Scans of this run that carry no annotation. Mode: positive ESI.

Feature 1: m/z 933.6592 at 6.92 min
184.0759 = 118
463.3195 = 129
464.3189 = 25
493.1961 = 22
493.3271 = 1000
494.3313 = 314
495.3417 = 189
496.3480 = 40
511.3436 = 23
534.3483 = 32

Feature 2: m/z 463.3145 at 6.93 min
164.1128 = 217
173.1365 = 179
180.1143 = 398
184.0744 = 1000
199.1484 = 173
201.1587 = 203
208.1136 = 301
215.1822 = 282
255.2121 = 435
273.2216 = 388

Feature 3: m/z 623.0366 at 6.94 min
184.0752 = 376
393.9700 = 191
415.9751 = 143
455.9865 = 202
475.9883 = 191
477.9877 = 384
540.0056 = 831
558.0151 = 290
621.0742 = 354
623.0281 = 1000

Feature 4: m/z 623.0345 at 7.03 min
184.0749 = 351
393.9702 = 269
415.9742 = 185
455.9800 = 214
475.9940 = 228
477.9886 = 405
540.0054 = 1000
558.0145 = 384
621.0747 = 196
623.0358 = 980

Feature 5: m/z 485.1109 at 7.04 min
184.0754 = 210
223.0659 = 62
225.0590 = 124
226.0465 = 85
227.0405 = 146
299.0584 = 83
300.0638 = 66
301.0614 = 165
302.0569 = 59
485.1105 = 1000

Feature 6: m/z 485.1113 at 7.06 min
184.0772 = 526
223.0671 = 89
225.0515 = 173
227.0457 = 148
299.0634 = 88
300.0588 = 96
301.0591 = 204
450.3448 = 107
451.3500 = 82
485.1112 = 1000

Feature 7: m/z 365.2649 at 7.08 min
139.0830 = 32
175.1467 = 35
184.0722 = 47
187.1534 = 40
189.1639 = 34
328.2978 = 39
336.3384 = 40
363.2420 = 42
363.2852 = 36
365.2651 = 1000

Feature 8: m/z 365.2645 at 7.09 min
126.0760 = 38
129.0503 = 44
131.0831 = 39
133.1028 = 40
161.1368 = 38
187.1407 = 45
199.1511 = 77
213.1655 = 55
363.2476 = 59
365.2612 = 1000

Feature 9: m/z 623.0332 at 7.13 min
184.0766 = 213
393.9664 = 262
415.9751 = 205
455.9873 = 180
475.9960 = 263
477.9890 = 317
540.0065 = 1000
558.0172 = 351
621.0787 = 188
623.0331 = 948

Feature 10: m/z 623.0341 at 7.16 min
393.9693 = 206
413.9792 = 170
415.9731 = 174
455.9879 = 194
475.9916 = 276
477.9902 = 348
540.0063 = 943
558.0129 = 331
621.0756 = 169
623.0341 = 1000

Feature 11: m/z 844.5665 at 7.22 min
184.0750 = 1000
185.0813 = 54
379.2811 = 171
491.3084 = 324
492.3122 = 64
661.5008 = 638
662.5054 = 250
785.5005 = 342
786.4978 = 122
844.5706 = 215

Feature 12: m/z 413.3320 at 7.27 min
133.1052 = 327
147.1207 = 406
161.1377 = 260
173.1360 = 257
175.1480 = 424
184.0726 = 1000
185.1353 = 336
189.1667 = 469
215.1799 = 323
369.2047 = 301

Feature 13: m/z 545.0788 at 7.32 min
104.1108 = 196
167.0621 = 241
184.0748 = 1000
185.0815 = 130
421.0014 = 281
421.9770 = 137
485.2403 = 134
487.2734 = 166
543.3686 = 277
545.0798 = 969

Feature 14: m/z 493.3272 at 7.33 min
137.0502 = 133
140.0495 = 146
180.1134 = 125
184.0754 = 1000
185.0838 = 104
208.1096 = 195
458.4196 = 85
459.4120 = 75
464.4240 = 65
491.3267 = 62

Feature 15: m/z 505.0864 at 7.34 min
149.0482 = 90
167.0588 = 349
184.0760 = 376
400.9828 = 200
401.9822 = 130
402.9700 = 288
403.9717 = 73
418.9933 = 1000
419.9955 = 367
420.9919 = 135

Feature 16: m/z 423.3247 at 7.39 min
119.0890 = 294
145.1037 = 657
159.1194 = 367
173.1339 = 336
177.1647 = 500
187.1491 = 908
189.1631 = 311
201.1655 = 1000
233.1548 = 404
247.1695 = 552

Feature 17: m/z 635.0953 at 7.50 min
167.0561 = 104
184.0733 = 583
186.0694 = 126
204.0899 = 222
264.2717 = 287
265.2700 = 116
520.5002 = 82
534.9586 = 150
633.4031 = 84
635.0978 = 1000

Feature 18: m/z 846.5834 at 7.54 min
184.0749 = 1000
185.0762 = 57
186.0830 = 14
785.4827 = 16
842.5620 = 33
843.5607 = 25
844.5664 = 46
844.9496 = 18
844.9955 = 27
846.5883 = 164

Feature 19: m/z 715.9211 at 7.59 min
126.0589 = 201
138.0569 = 162
144.0689 = 194
184.0748 = 226
186.0772 = 594
204.0875 = 1000
205.0922 = 146
264.2694 = 595
520.5054 = 390
521.5146 = 176

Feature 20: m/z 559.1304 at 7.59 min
223.0642 = 38
225.0447 = 68
226.0468 = 38
227.0411 = 32
285.0128 = 28
287.0066 = 35
300.0600 = 32
301.0566 = 57
357.0674 = 55
559.1287 = 1000

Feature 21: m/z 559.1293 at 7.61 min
223.0635 = 52
224.0659 = 33
225.0452 = 56
227.0371 = 55
285.0076 = 34
299.0644 = 42
300.0579 = 43
301.0596 = 78
357.0672 = 58
559.1296 = 1000

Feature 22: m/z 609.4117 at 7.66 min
97.0276 = 11
104.1127 = 8
125.0245 = 31
133.1079 = 7
184.0732 = 17
199.0594 = 88
535.3799 = 6
536.3816 = 7
607.4203 = 11
609.4114 = 1000

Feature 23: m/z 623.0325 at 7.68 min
184.0777 = 183
331.9611 = 141
393.9655 = 311
415.9744 = 136
455.9871 = 260
475.9963 = 236
477.9872 = 370
540.0054 = 1000
558.0153 = 374
623.0328 = 978

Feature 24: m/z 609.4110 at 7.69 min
97.0311 = 11
125.0209 = 17
177.1663 = 9
184.0745 = 40
199.0591 = 89
200.0671 = 8
535.4032 = 9
607.3533 = 9
607.3989 = 14
609.4099 = 1000

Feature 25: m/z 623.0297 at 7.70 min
184.0750 = 180
393.9695 = 192
415.9732 = 149
455.9794 = 136
475.9962 = 202
477.9872 = 355
540.0051 = 1000
558.0174 = 382
621.0924 = 160
623.0317 = 822

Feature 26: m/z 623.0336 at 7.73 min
393.9724 = 232
413.9797 = 167
415.9699 = 135
455.9818 = 192
475.9965 = 188
477.9948 = 337
540.0089 = 1000
540.9971 = 95
558.0200 = 366
623.0333 = 703

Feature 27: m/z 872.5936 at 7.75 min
184.0746 = 1000
185.0756 = 47
689.5327 = 418
690.5338 = 156
691.5226 = 92
813.5249 = 243
814.5249 = 109
815.5202 = 54
870.5362 = 36
872.6017 = 177

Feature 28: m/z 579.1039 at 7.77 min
104.1119 = 133
149.0475 = 199
167.0583 = 1000
168.0576 = 105
184.0726 = 573
239.0994 = 126
299.0633 = 149
418.9951 = 145
475.0048 = 167
576.3782 = 118

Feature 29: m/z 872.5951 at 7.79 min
184.0743 = 1000
185.0766 = 37
689.5314 = 294
690.5367 = 128
691.5106 = 47
813.4198 = 40
813.5275 = 200
814.5309 = 115
815.5092 = 46
872.5967 = 128

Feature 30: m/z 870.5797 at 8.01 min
184.0743 = 1000
185.0794 = 31
687.5139 = 440
688.5206 = 192
689.5291 = 125
811.5093 = 289
812.5129 = 141
813.5087 = 100
814.5306 = 48
870.5838 = 195

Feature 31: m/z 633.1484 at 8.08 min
223.0614 = 34
225.0483 = 33
299.0612 = 30
300.0666 = 28
301.0591 = 39
355.0677 = 39
356.0658 = 30
357.0680 = 60
361.0262 = 28
633.1492 = 1000

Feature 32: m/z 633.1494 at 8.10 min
223.0614 = 29
225.0454 = 33
285.0099 = 36
299.0592 = 45
301.0623 = 45
355.0705 = 33
356.0695 = 33
357.0647 = 70
361.0212 = 26
633.1488 = 1000

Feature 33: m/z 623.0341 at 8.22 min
331.9512 = 152
393.9631 = 234
413.9763 = 192
415.9689 = 209
455.9903 = 324
475.9926 = 257
477.9884 = 555
540.0067 = 1000
558.0199 = 328
623.0316 = 848

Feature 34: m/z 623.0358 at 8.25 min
331.9457 = 137
393.9784 = 204
413.9786 = 160
455.9918 = 311
475.9952 = 220
477.9877 = 362
540.0058 = 1000
541.0024 = 133
558.0181 = 288
623.0316 = 932

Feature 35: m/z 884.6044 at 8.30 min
121.1044 = 33
184.0748 = 965
185.0801 = 70
413.2716 = 44
492.3622 = 30
495.3850 = 48
497.3533 = 30
538.5248 = 31
827.5117 = 31
884.6069 = 1000

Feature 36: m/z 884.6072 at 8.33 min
167.0269 = 39
184.0763 = 1000
185.0813 = 68
240.0985 = 40
361.2831 = 32
413.2490 = 36
493.3691 = 39
722.5627 = 32
881.5506 = 31
884.6081 = 531

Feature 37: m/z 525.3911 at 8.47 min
104.1111 = 93
148.0053 = 527
149.9970 = 86
184.0741 = 660
486.2628 = 337
487.2591 = 105
488.2521 = 90
522.5119 = 95
523.4078 = 182
525.3885 = 1000

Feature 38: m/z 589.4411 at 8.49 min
148.0118 = 36
184.0770 = 78
205.0726 = 42
463.3135 = 45
556.5060 = 65
557.5247 = 48
586.5531 = 55
587.3496 = 42
587.4306 = 108
589.4440 = 1000

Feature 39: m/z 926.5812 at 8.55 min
184.0732 = 85
188.0933 = 197
206.1053 = 54
220.0358 = 155
239.2334 = 56
304.0769 = 54
623.3661 = 55
623.5047 = 1000
624.5073 = 491
625.5047 = 185

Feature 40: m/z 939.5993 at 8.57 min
167.0602 = 25
184.0766 = 119
305.9870 = 22
583.2274 = 24
935.1304 = 27
935.1782 = 28
936.1283 = 38
937.1426 = 42
937.5467 = 34
939.5963 = 1000

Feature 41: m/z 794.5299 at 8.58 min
146.9864 = 43
184.0749 = 1000
185.0774 = 59
361.2735 = 50
611.4583 = 223
612.4673 = 68
613.4736 = 51
735.4565 = 100
736.4590 = 49
794.5212 = 50

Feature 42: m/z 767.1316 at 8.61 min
184.0751 = 709
223.0653 = 69
341.3029 = 76
416.0445 = 75
417.0163 = 66
623.5085 = 65
624.5107 = 108
625.5278 = 81
765.5398 = 127
767.1389 = 1000

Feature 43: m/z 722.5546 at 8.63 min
125.0032 = 16
146.9872 = 10
184.0756 = 1000
185.0781 = 40
305.1001 = 14
719.5424 = 15
722.5555 = 416

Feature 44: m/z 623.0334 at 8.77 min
331.9432 = 105
393.9689 = 325
415.9699 = 198
455.9839 = 298
475.9932 = 311
477.9889 = 412
540.0074 = 904
541.0115 = 107
558.0189 = 358
623.0306 = 1000

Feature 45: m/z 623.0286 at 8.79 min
331.9566 = 113
352.9402 = 100
393.9754 = 210
415.9714 = 170
455.9872 = 191
475.9923 = 173
477.9895 = 436
540.0023 = 1000
558.0132 = 275
623.0253 = 651

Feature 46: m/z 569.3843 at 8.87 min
121.0967 = 28
137.1308 = 19
184.0755 = 21
282.2641 = 18
329.1826 = 26
365.1729 = 20
371.1699 = 25
401.1982 = 50
567.4221 = 34
569.3812 = 1000

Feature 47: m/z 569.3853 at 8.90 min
183.0731 = 55
201.0872 = 84
247.2071 = 64
264.2714 = 64
312.2238 = 54
566.4106 = 56
567.2479 = 58
567.4047 = 93
567.5912 = 51
569.3817 = 1000

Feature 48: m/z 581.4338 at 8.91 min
184.0703 = 50
193.1799 = 45
209.1172 = 57
225.1078 = 53
357.3042 = 44
463.3205 = 42
534.5233 = 57
572.3006 = 44
579.4604 = 95
581.4418 = 1000

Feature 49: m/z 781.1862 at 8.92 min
184.0753 = 155
223.0635 = 39
299.0587 = 47
355.0710 = 61
356.0729 = 53
357.0659 = 44
359.0263 = 30
360.0277 = 25
361.0267 = 26
781.1874 = 1000

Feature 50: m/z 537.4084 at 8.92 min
145.1085 = 22
148.0095 = 29
256.2647 = 36
264.2716 = 26
270.2472 = 25
282.2587 = 19
535.3939 = 18
535.4360 = 30
535.5125 = 25
537.4119 = 1000

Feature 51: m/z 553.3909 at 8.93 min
263.1989 = 52
298.3347 = 63
313.1812 = 384
314.1796 = 44
550.6253 = 1000
551.3225 = 84
551.3599 = 117
551.4268 = 81
551.4894 = 44
551.6306 = 553

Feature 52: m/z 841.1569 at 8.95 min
158.9819 = 46
167.0567 = 91
184.0732 = 470
226.9552 = 42
420.9899 = 47
655.4987 = 81
656.4962 = 96
779.5033 = 41
839.5733 = 49
841.1514 = 1000

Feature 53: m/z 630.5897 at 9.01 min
319.2306 = 72
350.3183 = 130
376.2598 = 78
598.4058 = 83
598.4566 = 87
598.5666 = 1000
599.5167 = 149
599.5698 = 398
628.5837 = 74
630.5896 = 865

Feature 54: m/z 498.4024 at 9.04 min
158.9687 = 89
176.0756 = 51
191.1058 = 247
192.0907 = 52
201.1656 = 62
204.1104 = 64
464.2734 = 56
470.4010 = 370
471.4079 = 143
498.4077 = 1000

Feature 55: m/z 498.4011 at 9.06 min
176.0889 = 29
190.0963 = 84
191.1052 = 340
192.1113 = 77
219.0967 = 30
220.1099 = 78
470.4090 = 265
471.3846 = 35
471.4202 = 72
498.4037 = 1000

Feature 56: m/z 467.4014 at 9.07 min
111.0335 = 31
135.0089 = 29
150.1069 = 27
153.1152 = 25
284.8093 = 35
465.3774 = 33
467.4041 = 1000

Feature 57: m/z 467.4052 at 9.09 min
111.0851 = 46
127.1193 = 51
135.0062 = 51
161.1274 = 46
176.9336 = 48
198.9698 = 47
287.1758 = 65
399.3626 = 49
465.2973 = 60
467.4059 = 1000

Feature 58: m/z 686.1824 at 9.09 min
167.0499 = 168
184.0731 = 308
223.0635 = 562
225.0436 = 678
285.0061 = 347
299.0322 = 281
299.0629 = 1000
355.0672 = 628
356.0696 = 247
683.4441 = 214

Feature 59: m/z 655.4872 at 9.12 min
317.2055 = 228
318.2014 = 82
321.2334 = 51
339.2875 = 97
373.2352 = 117
375.2474 = 51
624.5356 = 67
624.5948 = 48
653.4868 = 239
655.4847 = 1000

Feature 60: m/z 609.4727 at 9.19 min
147.1160 = 46
184.0786 = 67
314.2467 = 37
368.1171 = 40
496.1815 = 35
544.2747 = 35
545.2370 = 35
570.3584 = 32
606.5217 = 37
609.4656 = 1000

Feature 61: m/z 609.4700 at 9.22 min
149.0926 = 30
209.1097 = 33
360.0318 = 34
383.1407 = 32
439.2093 = 46
495.2603 = 63
544.2748 = 50
607.4285 = 36
607.4756 = 73
609.4647 = 1000

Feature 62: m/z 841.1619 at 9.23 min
184.0478 = 47
184.0754 = 364
226.9501 = 38
662.6145 = 39
780.4975 = 47
784.4471 = 59
785.4839 = 44
838.5985 = 67
838.6371 = 72
841.1590 = 1000

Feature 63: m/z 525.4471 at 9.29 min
148.0060 = 255
150.0083 = 57
150.0300 = 49
399.3597 = 49
460.4056 = 65
486.2645 = 166
488.2641 = 43
504.2837 = 46
523.4314 = 347
525.4451 = 1000

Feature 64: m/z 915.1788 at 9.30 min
167.0583 = 61
189.1255 = 40
239.0960 = 45
264.2725 = 40
285.0213 = 43
356.0616 = 43
358.0600 = 47
429.0487 = 65
855.1942 = 55
915.1736 = 1000

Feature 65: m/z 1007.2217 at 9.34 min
225.0611 = 30
355.0565 = 35
361.0217 = 29
463.3727 = 67
569.3777 = 48
1004.8036 = 44
1005.0129 = 106
1005.0862 = 117
1005.2230 = 1000
1007.2218 = 929

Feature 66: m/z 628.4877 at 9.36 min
350.3089 = 36
560.2751 = 31
560.4080 = 66
560.4966 = 1000
561.4108 = 59
561.5043 = 385
562.5032 = 101
598.5602 = 49
599.5626 = 27
625.5126 = 54

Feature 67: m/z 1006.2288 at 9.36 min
158.9677 = 34
224.0626 = 42
301.0651 = 34
355.0702 = 52
357.0128 = 32
357.0783 = 35
431.0785 = 36
463.3853 = 54
569.4062 = 36
1006.2262 = 1000

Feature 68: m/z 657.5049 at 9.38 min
317.2017 = 67
319.2198 = 59
321.2500 = 46
373.2349 = 104
587.4766 = 57
626.5629 = 110
628.6077 = 56
654.6084 = 59
655.4858 = 134
657.4999 = 1000

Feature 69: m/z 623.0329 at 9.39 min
264.2641 = 174
393.9707 = 251
413.9766 = 171
415.9711 = 181
455.9913 = 209
475.9927 = 303
477.9923 = 332
540.0027 = 996
558.0181 = 258
623.0302 = 1000

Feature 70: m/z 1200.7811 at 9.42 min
225.0529 = 59
226.9433 = 65
621.3009 = 65
1198.7570 = 121
1200.7750 = 1000

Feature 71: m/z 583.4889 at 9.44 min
158.9723 = 15
188.1498 = 13
581.2767 = 25
581.4755 = 67
583.4905 = 1000

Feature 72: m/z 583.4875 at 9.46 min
165.1609 = 16
460.9712 = 16
517.4268 = 28
580.5167 = 17
581.3509 = 26
581.4169 = 37
581.4716 = 34
583.4894 = 1000

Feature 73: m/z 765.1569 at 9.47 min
164.0107 = 184
223.0686 = 112
224.0666 = 114
300.0560 = 88
301.0613 = 89
355.0736 = 96
621.4740 = 116
623.4922 = 221
624.5144 = 106
765.1588 = 1000

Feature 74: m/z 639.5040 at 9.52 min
264.2645 = 393
376.3368 = 305
513.4384 = 279
625.2488 = 263
636.5046 = 267
637.4050 = 493
637.4742 = 1000

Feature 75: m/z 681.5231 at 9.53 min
544.2714 = 63
546.2534 = 37
613.4263 = 56
613.4684 = 90
614.4851 = 112
678.5105 = 45
678.5495 = 52
678.6027 = 59
679.4828 = 56
681.5282 = 1000

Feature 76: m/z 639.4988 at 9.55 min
169.1090 = 70
226.9380 = 59
264.2651 = 62
265.2680 = 51
503.4166 = 48
574.4929 = 50
574.5294 = 65
637.3665 = 91
637.4915 = 1000
639.5058 = 900

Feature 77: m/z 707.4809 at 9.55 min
303.2249 = 43
337.2692 = 85
359.2392 = 43
528.4850 = 44
574.5481 = 41
639.3703 = 64
639.4968 = 1000
640.5001 = 293
641.4999 = 130
705.5059 = 48

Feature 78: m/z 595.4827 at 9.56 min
109.1088 = 22
131.0686 = 17
169.0585 = 19
223.0708 = 23
223.1217 = 19
225.0756 = 30
271.1367 = 18
290.1430 = 17
592.4611 = 24
595.4875 = 1000

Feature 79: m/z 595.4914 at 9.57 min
149.0959 = 16
173.1400 = 14
206.9870 = 14
282.1567 = 14
338.2192 = 20
509.2418 = 14
525.3839 = 13
527.3593 = 16
593.4681 = 20
595.4871 = 1000

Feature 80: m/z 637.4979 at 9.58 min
147.0707 = 17
158.9604 = 17
209.1174 = 21
211.0841 = 24
224.1975 = 15
225.0807 = 18
264.2481 = 28
283.2578 = 15
634.4219 = 18
637.5010 = 1000

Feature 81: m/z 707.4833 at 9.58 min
195.0658 = 45
337.2831 = 51
569.3658 = 70
574.4827 = 66
574.5315 = 78
639.3773 = 106
639.4901 = 1000
640.5026 = 393
641.4597 = 104
705.5878 = 69

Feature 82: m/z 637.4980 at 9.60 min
264.2646 = 55
265.2726 = 52
282.2723 = 30
315.8626 = 34
337.2660 = 29
614.1162 = 24
634.5225 = 33
635.4786 = 35
635.5193 = 43
637.4997 = 1000

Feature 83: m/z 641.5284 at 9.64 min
574.5238 = 44
575.4486 = 25
575.4943 = 15
612.5038 = 13
637.5091 = 16
638.4780 = 23
638.5123 = 29
639.4109 = 219
639.5156 = 87
641.5291 = 1000

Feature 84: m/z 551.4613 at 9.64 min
95.0893 = 24
113.1038 = 16
224.1365 = 19
264.2706 = 51
265.2792 = 33
331.9984 = 17
465.2351 = 20
548.5073 = 16
549.4366 = 26
551.4593 = 1000

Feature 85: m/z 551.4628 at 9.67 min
134.9917 = 26
142.9523 = 25
252.2733 = 23
264.2651 = 65
278.2757 = 23
299.0624 = 34
548.4372 = 23
551.4632 = 1000

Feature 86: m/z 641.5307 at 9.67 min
264.2710 = 39
574.5150 = 51
612.5762 = 50
638.4819 = 56
638.5262 = 45
639.2421 = 39
639.2938 = 53
639.4048 = 429
639.5062 = 200
641.5311 = 1000

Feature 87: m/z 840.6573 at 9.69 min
146.9873 = 14
184.0720 = 17
226.9546 = 36
241.1882 = 15
299.1369 = 15
639.4753 = 25
640.5024 = 16
655.4287 = 15
655.5030 = 21
840.6559 = 1000

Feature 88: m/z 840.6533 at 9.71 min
158.9684 = 14
180.1183 = 8
184.0760 = 22
225.0475 = 9
226.9477 = 25
264.0318 = 9
502.3297 = 12
639.4814 = 10
683.5859 = 8
840.6543 = 1000

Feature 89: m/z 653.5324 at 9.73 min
226.9487 = 40
256.1733 = 27
264.2672 = 50
360.2591 = 31
525.4300 = 29
587.4021 = 30
587.4941 = 31
589.4735 = 72
651.5272 = 137
653.5335 = 1000

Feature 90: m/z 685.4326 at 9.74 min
683.4299 = 11
685.4323 = 1000

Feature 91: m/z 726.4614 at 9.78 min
685.4318 = 1000
686.4352 = 466
687.4383 = 124
688.4416 = 15
726.4620 = 16

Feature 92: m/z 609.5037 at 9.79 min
167.0558 = 149
239.0978 = 264
285.0104 = 199
299.0580 = 141
300.0604 = 63
303.0037 = 74
355.0652 = 330
356.0737 = 114
418.9927 = 64
609.5009 = 1000

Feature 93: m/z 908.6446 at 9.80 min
124.0902 = 66
247.1519 = 57
603.5170 = 80
604.5353 = 86
840.4017 = 46
840.6484 = 1000
841.4670 = 50
841.6569 = 595
842.6599 = 158
862.6264 = 55

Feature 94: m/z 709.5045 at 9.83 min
495.2606 = 195
496.2600 = 87
551.3302 = 149
553.3170 = 63
607.3865 = 85
639.4887 = 109
641.3831 = 82
641.5091 = 1000
642.5185 = 389
643.5092 = 197

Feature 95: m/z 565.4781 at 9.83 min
109.0911 = 33
140.0758 = 30
252.2688 = 59
264.2168 = 112
264.2700 = 706
265.2691 = 141
282.2773 = 97
283.2729 = 54
524.2812 = 47
565.4786 = 1000

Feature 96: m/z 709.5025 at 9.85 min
495.2493 = 90
496.2703 = 66
551.2929 = 72
552.3369 = 78
607.3890 = 96
639.4894 = 117
641.5086 = 1000
642.5201 = 397
643.5099 = 114
663.4652 = 59

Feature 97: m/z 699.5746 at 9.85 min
237.0691 = 25
563.4715 = 17
615.4899 = 18
641.5072 = 29
696.5466 = 17
697.4109 = 24
697.4461 = 26
697.5759 = 25
697.6259 = 17
699.5758 = 1000

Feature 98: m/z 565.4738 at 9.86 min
158.9660 = 27
252.2344 = 36
252.2665 = 107
253.2757 = 46
264.2687 = 1000
265.2704 = 281
266.2611 = 26
282.2783 = 165
284.2869 = 43
565.4816 = 723

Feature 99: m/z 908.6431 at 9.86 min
158.9622 = 112
226.9597 = 79
603.5090 = 112
604.4948 = 61
604.5347 = 61
615.4996 = 64
840.5150 = 62
840.6559 = 1000
841.6702 = 521
842.6695 = 131

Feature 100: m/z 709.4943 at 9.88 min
495.2621 = 82
551.3422 = 123
552.3197 = 72
607.3916 = 94
608.3936 = 68
641.3530 = 93
641.5094 = 1000
642.5212 = 395
643.5068 = 216
663.4570 = 69

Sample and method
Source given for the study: animalia
Instrument: maXis
Preparation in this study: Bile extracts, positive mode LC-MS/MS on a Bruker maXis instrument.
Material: bile
Method: positive mode LC-MS/MS, maXis
Dataset: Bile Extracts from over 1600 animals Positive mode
